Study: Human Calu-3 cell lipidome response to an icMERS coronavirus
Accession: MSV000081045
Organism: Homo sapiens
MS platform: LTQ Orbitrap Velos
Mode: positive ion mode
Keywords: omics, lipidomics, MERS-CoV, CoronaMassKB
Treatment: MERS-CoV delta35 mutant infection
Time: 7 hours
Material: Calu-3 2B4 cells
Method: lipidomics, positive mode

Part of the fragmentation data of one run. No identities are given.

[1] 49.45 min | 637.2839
637.2877:100 449.1314:85 99.0261:25 147.1169:23 260.9748:11 393.0664:11 197.0032:7 369.1648:6 255.0242:4 189.1640:4 581.2415:4 525.1795:3 181.0086:3 311.0867:3 257.0395:3 336.9995:3 313.1024:3 161.1326:2

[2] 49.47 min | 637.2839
449.1757:100 581.3231:83 369.2097:19 525.2267:12 393.1143:10 619.6313:8 579.5695:7 313.1662:6 257.1057:5 311.1310:5 337.0517:4 279.1107:4 255.0667:3 367.2552:3 469.2322:3

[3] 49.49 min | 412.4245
394.4264:100 301.1962:12 395.3348:11 352.3827:4 216.9894:3 354.3706:2 300.3635:2

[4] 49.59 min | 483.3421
465.4495:100 254.2245:80 253.2259:59 464.4247:25 343.2969:25 272.2563:24 271.2470:22 329.1740:20 255.2075:16 466.4727:10 216.1368:7 282.3396:6 423.4270:5 475.0858:4 425.3320:4 273.2793:4

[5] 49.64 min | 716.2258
355.0695:100 237.0791:60 341.0174:49 184.0731:37 359.0281:29 281.0510:24 285.0095:21 223.0636:16 429.0880:16 299.0612:13 266.9987:13 149.0447:9 225.0426:6 371.1012:6 221.0840:5 207.0315:3 311.0978:3 163.0604:3

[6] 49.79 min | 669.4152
611.4608:100 651.5880:47 489.6835:16 250.2844:15 652.6416:11 650.5563:10 251.2875:6 545.6107:6 311.3811:6 506.8390:5 593.6968:5 633.6294:4 571.6405:3 469.6728:3 599.7214:3 596.6465:3 461.5044:3 610.0535:2

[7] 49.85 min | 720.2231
184.0233:100 185.0247:17 671.2725:9 431.1260:6 433.1431:6 685.3062:6 432.1927:4 447.2228:3 448.1731:3 186.0122:2 357.1631:2

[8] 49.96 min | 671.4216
653.7039:100 613.5399:84 612.5220:75 652.6501:34 654.5324:32 615.6259:32 614.7470:22 490.5248:18 595.5308:14 611.6176:14 594.3688:12 627.0455:10 609.1055:9 581.0179:8 356.1491:8 597.5090:8 639.6262:7 388.4165:6

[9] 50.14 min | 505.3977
487.5299:100 488.4590:26 486.8522:21 447.5225:19 496.8823:14 445.4835:10 417.2077:7 497.5117:7 281.1885:6 431.4282:6 235.1978:5 428.4199:5 137.0752:4 265.2746:4 283.1586:4 463.4189:4 299.1697:4 477.5091:4

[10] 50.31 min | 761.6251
184.0675:100 576.4444:89 703.7538:74 743.7166:62 663.5870:40 620.7403:32 702.5414:31 577.3503:28 744.6663:26 185.0876:25 523.4609:22 727.1348:20 578.4763:16 725.8513:16 701.5218:13 717.7755:12 664.6669:12 707.8207:10

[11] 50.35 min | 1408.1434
704.6752:100 703.7456:91 887.6968:78 886.6884:52 705.6278:24 888.6830:22 718.6744:4 717.6658:3 686.6475:3 685.6584:3

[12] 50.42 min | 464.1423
343.0154:100 361.0262:61 431.0855:28 341.0175:18 342.0179:18 149.0450:14 360.0309:10 359.0269:9 151.0419:6 225.0433:4 147.0657:4 314.3154:3 417.8686:3 98.8872:2 128.8407:2

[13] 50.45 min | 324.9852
307.2562:100 271.3315:39 306.3054:19 151.0612:13 265.2738:12 197.1810:11 279.2836:9 251.1779:9 283.2677:9 179.0765:8 213.1864:7 167.0757:7 308.0963:5 223.1714:5 123.0480:5 153.0981:5 268.1988:4 195.1896:4

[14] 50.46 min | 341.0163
325.0093:100 285.2485:23 267.2749:12 109.0360:10 95.0380:9 97.0321:9 81.0702:7 111.1061:6 123.0303:5 137.0416:4 323.3805:4 83.0920:4 85.0822:3 249.2497:2 151.0732:2

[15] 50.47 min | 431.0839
343.0293:100 342.0545:24 341.0500:20 361.0142:13 360.1330:4 358.9766:3

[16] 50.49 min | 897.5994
703.7709:100 637.7411:26 879.7834:24 712.6536:19 880.5302:17 811.0281:11 837.9738:10 821.7720:9 600.6404:7 819.5682:7 720.0219:6 227.2691:6 743.6121:6 529.4207:6 769.7103:6 634.4660:5 864.7841:5 756.7689:5

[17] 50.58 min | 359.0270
340.9869:100 316.2469:20 299.1260:17 112.9828:14 239.1331:13 342.0558:12 229.2678:12 315.2548:11 272.3204:11 179.1923:11 121.1433:11 256.1318:10 163.0551:10 255.1833:9 264.1913:8 301.1987:8 167.1004:8 213.1300:7

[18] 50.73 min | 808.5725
184.0082:100 185.0001:19 726.6647:10 185.9814:5 623.5602:4 749.6284:3 790.9301:2

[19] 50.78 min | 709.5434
184.0733:100 185.0769:34 186.0777:26 124.9998:7 187.0810:3

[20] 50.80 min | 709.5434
184.0068:100 184.9830:37 185.9906:18

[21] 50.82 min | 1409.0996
889.6553:100 706.6127:80 703.6606:64 890.6539:48 707.6042:33 704.6740:25 720.6544:9 721.6230:3 717.6702:3 685.7182:2

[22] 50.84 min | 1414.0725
706.7692:100 707.6287:94 708.5554:20 721.6463:14 720.6548:13 890.6819:7 889.6664:5 1354.0398:4 722.6420:3 1355.0765:2 891.6873:2

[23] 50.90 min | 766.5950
184.0731:100 146.9817:83 583.4692:49 561.4873:33 668.4573:19 185.0771:10 341.3041:7 707.4628:6 625.5118:5 95.0852:4 186.0773:4 124.9994:3 123.1168:3 117.0696:3 131.0860:2 121.1014:2 109.1006:2 119.0852:2

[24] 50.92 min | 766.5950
707.5424:100 708.6259:61 625.6340:33 583.5629:17 668.5923:9 183.9860:5 341.3043:3 581.6766:3 749.6581:3 748.6431:2

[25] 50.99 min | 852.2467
817.2394:100 355.0452:48 357.0378:36 816.6025:30 356.0434:23 652.5820:18 371.0456:17 505.1241:16 447.1179:15 281.0021:14 431.0445:12 653.6133:12 445.0960:11 373.0861:11 579.1076:11 429.0942:10 446.1107:9 503.1537:8

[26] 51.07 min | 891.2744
707.6724:100 728.6989:62 873.7530:56 872.8245:52 627.7024:52 628.6783:35 706.8730:33 832.5770:33 729.7043:30 708.5342:28 630.7115:21 705.5793:18 855.7932:16 727.5739:14 787.4889:14 874.8266:13 847.0172:12 606.3636:12

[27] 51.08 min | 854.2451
819.1190:100 357.0817:34 356.1227:19 355.1267:15 373.1327:12 359.0826:12 358.1849:11 447.2504:11 505.1933:9 431.1611:8 507.1198:8 283.0698:7 580.1487:6 371.0882:6 579.2026:6 432.1517:6 446.1611:5 449.2632:5

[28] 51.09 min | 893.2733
564.7019:100 833.6826:100 772.6550:98 729.7080:95 806.6446:79 707.8059:72 609.3605:58 874.9778:57 522.2486:53 876.6382:53 633.6303:53 875.9013:52 708.6987:51 799.7776:47 815.7957:43 592.6996:40 519.5560:39 857.9940:38

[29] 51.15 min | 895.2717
613.7226:100 287.0029:43 793.5593:42 283.0424:42 635.6870:35 794.6982:17 877.8024:14 879.0974:11 835.6619:11 876.9742:9 728.6874:9 614.6459:7 609.5591:6 496.3209:6 687.6827:5 758.6896:5 796.7104:5 341.1995:5

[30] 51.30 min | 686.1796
281.0509:100 355.0695:84 223.0637:77 299.0613:65 225.0427:51 285.0094:41 184.0732:40 266.9989:27 341.0175:26 207.0321:22 359.0283:17 429.0884:8 149.0447:7 209.0114:5 264.2684:4 283.0301:2 268.9783:2 147.0654:2
